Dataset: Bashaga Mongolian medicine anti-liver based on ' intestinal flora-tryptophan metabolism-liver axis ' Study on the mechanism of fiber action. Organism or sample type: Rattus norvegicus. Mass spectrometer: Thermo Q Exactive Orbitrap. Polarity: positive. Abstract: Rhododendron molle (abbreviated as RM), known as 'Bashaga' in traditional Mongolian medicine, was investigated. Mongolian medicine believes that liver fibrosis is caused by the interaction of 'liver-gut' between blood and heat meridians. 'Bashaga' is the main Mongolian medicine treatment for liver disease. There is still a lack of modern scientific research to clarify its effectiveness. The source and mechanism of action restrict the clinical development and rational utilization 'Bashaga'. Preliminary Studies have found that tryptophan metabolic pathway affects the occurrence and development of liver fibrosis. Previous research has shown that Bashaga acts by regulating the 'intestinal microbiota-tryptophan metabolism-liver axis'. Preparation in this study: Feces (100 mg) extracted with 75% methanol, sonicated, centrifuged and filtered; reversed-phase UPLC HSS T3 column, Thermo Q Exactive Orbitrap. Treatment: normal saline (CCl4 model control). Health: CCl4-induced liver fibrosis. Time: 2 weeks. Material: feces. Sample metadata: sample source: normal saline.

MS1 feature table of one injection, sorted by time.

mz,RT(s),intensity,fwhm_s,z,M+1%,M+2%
214.2167,406,1.0e5,100,-,-,-
351.2532,408,1.8e6,15,-,-,-
408.3110,408,1.6e6,7,1,29,-
337.2527,408,1.1e6,7,-,-,-
371.2405,408,6.4e5,9,-,-,-
493.2929,408,5.9e5,24,1,25,-
670.3642,408,5.8e5,20,1,37,-
413.2666,408,5.5e5,7,-,-,-
331.2480,408,4.7e5,9,-,-,-
605.3123,408,4.0e5,11,-,-,-
424.3299,408,3.5e5,30,-,-,-
475.2822,408,2.7e5,22,-,-,-
675.3198,408,2.6e5,11,-,-,-
568.3402,408,2.3e5,15,-,-,-
327.2530,408,1.6e5,13,-,-,-
471.3106,408,1.1e5,17,-,-,-
426.3581,410,1.4e6,11,-,-,-
409.3468,410,9.8e5,11,-,-,-
277.2164,410,9.2e5,17,1,17,-
542.3200,410,5.0e5,11,-,-,-
299.2584,410,3.3e5,13,-,-,-
471.3471,410,2.6e5,15,-,-,-
132.0354,410,2.3e5,37,-,-,-
296.2302,410,1.5e5,11,-,-,-
533.2874,410,1.4e5,30,-,-,-
137.0962,410,1.2e5,37,-,-,-
263.1644,412,1.1e6,9,-,-,-
233.1901,412,2.6e5,11,-,-,-
407.3304,412,2.5e5,17,-,-,-
289.2163,412,2.2e5,20,-,-,-
391.3360,412,1.6e5,9,-,-,-
399.3586,412,1.4e5,11,-,-,-
466.2931,412,1.2e5,9,-,-,-
419.3310,415,1.9e6,9,1,36,-
293.2111,415,9.5e5,11,1,24,-
498.3277,415,8.2e5,11,-,-,-
441.3730,415,8.2e5,9,1,33,-
113.0171,415,6.9e5,61,-,-,-
423.3627,415,5.3e5,28,1,33,-
397.3105,415,4.6e5,11,-,-,-
203.1433,415,4.1e5,13,-,-,-
379.2997,415,3.8e5,9,-,-,-
207.1746,415,2.8e5,9,-,-,-
284.3312,415,2.7e5,20,-,-,-
427.3213,415,2.6e5,11,-,-,-
205.1590,415,2.2e5,11,-,-,-
191.1433,415,1.6e5,9,-,-,-
243.1746,415,1.4e5,13,-,-,-
205.1226,415,1.3e5,78,-,-,-
445.3315,415,1.3e5,13,-,-,-
185.1327,415,1.2e5,17,-,-,-
180.9899,415,1.2e5,41,-,-,-
313.2738,417,1.4e6,11,-,-,-
391.2457,417,9.0e5,15,1,22,-
359.1855,417,4.7e5,11,-,-,-
112.5201,417,4.1e5,28,-,-,-
526.3015,417,2.6e5,13,-,-,-
130.1548,417,1.4e5,15,-,-,-
369.2635,417,1.4e5,22,-,-,-
180.0447,417,1.0e5,20,-,-,-
394.2778,419,7.4e5,9,-,-,-
369.2426,419,7.3e5,9,-,-,-
439.3213,419,5.6e5,11,1,35,-
281.2477,419,4.2e5,17,-,-,-
263.2371,419,2.7e5,9,-,-,-
197.0963,419,2.3e5,9,-,-,-
209.0961,419,2.3e5,11,-,-,-
195.0807,419,2.1e5,17,-,-,-
393.3150,419,1.4e5,9,-,-,-
136.0620,419,1.1e5,17,-,-,-
185.0076,421,1.0e5,20,-,-,-
473.3631,423,1.8e6,9,1,36,-
200.2013,423,1.5e6,9,-,-,-
417.3366,423,4.2e5,9,-,-,-
360.2277,423,2.9e5,94,-,-,-
426.3433,423,2.2e5,9,-,-,-
130.1642,423,1.7e5,33,-,-,-
491.2745,423,1.5e5,15,-,-,-
271.1155,423,1.3e5,13,-,-,-
421.3177,423,1.0e5,48,-,-,-
469.2929,425,1.7e6,15,-,-,-
462.2980,425,1.3e6,7,-,-,-
496.3400,425,1.0e6,9,-,-,-
358.3680,425,7.4e5,9,-,-,-
459.3480,425,6.8e5,13,-,-,-
386.3267,425,3.8e5,9,-,-,-
197.1539,425,2.9e5,17,-,-,-
392.2535,425,2.0e5,9,-,-,-
441.3008,425,1.2e5,33,-,-,-
114.1281,425,1.1e5,17,-,-,-
714.3892,425,1.0e5,11,-,-,-
382.2439,425,1.0e5,26,-,-,-
507.2315,428,2.9e5,11,-,-,-
318.7061,430,1.9e6,6,-,-,-
409.3468,430,1.7e6,9,1,35,-
189.1639,430,1.6e6,9,-,-,-
207.1745,430,1.6e6,9,-,-,-
263.2006,430,1.4e6,9,-,-,-
149.1327,430,1.4e6,11,-,-,-
331.2629,430,1.3e6,6,1,23,-
